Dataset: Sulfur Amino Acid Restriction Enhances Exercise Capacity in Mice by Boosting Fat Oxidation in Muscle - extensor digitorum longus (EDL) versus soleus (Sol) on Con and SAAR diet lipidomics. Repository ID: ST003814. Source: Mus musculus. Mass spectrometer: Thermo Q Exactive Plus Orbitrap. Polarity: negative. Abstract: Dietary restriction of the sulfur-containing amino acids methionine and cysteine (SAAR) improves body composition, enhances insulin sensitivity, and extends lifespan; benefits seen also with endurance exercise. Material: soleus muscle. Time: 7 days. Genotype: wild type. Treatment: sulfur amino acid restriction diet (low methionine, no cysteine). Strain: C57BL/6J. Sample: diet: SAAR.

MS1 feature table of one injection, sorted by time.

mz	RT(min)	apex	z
843.593	15.80	1.0e6	-
813.598	15.80	5.4e5	1
870.882	15.80	3.5e5	-
754.547	15.80	1.9e5	-
932.318	15.80	1.7e5	-
741.321	15.82	7.7e5	1
725.619	15.82	7.5e5	-
940.669	15.82	3.2e5	1
645.620	15.82	3.0e5	1
857.594	15.82	1.5e5	-
797.648	15.85	1.0e6	-
677.546	15.85	3.5e5	-
553.447	15.85	3.4e5	1
714.302	15.85	3.3e5	-
598.586	15.85	2.1e5	-
615.533	15.85	1.6e5	-
723.537	15.87	1.0e6	1
745.708	15.87	6.8e5	1
743.529	15.87	3.4e5	1
563.553	15.87	3.1e5	1
702.498	15.87	2.9e5	1
609.558	15.87	2.7e5	1
676.589	15.87	2.1e5	-
808.704	15.87	1.5e5	-
638.573	15.89	1.4e6	1
884.683	15.89	1.3e6	1
675.477	15.89	4.7e5	1
824.664	15.89	3.2e5	1
505.499	15.89	2.9e5	1
929.648	15.89	2.4e5	-
931.647	15.89	1.5e5	-
691.696	15.89	1.4e5	-
810.563	15.92	1.0e6	1
825.604	15.92	7.8e5	1
810.614	15.92	2.7e5	-
887.655	15.92	2.1e5	1
809.613	15.92	2.0e5	-
815.562	15.92	1.9e5	-
637.505	15.92	1.5e5	-
695.527	15.94	8.8e5	1
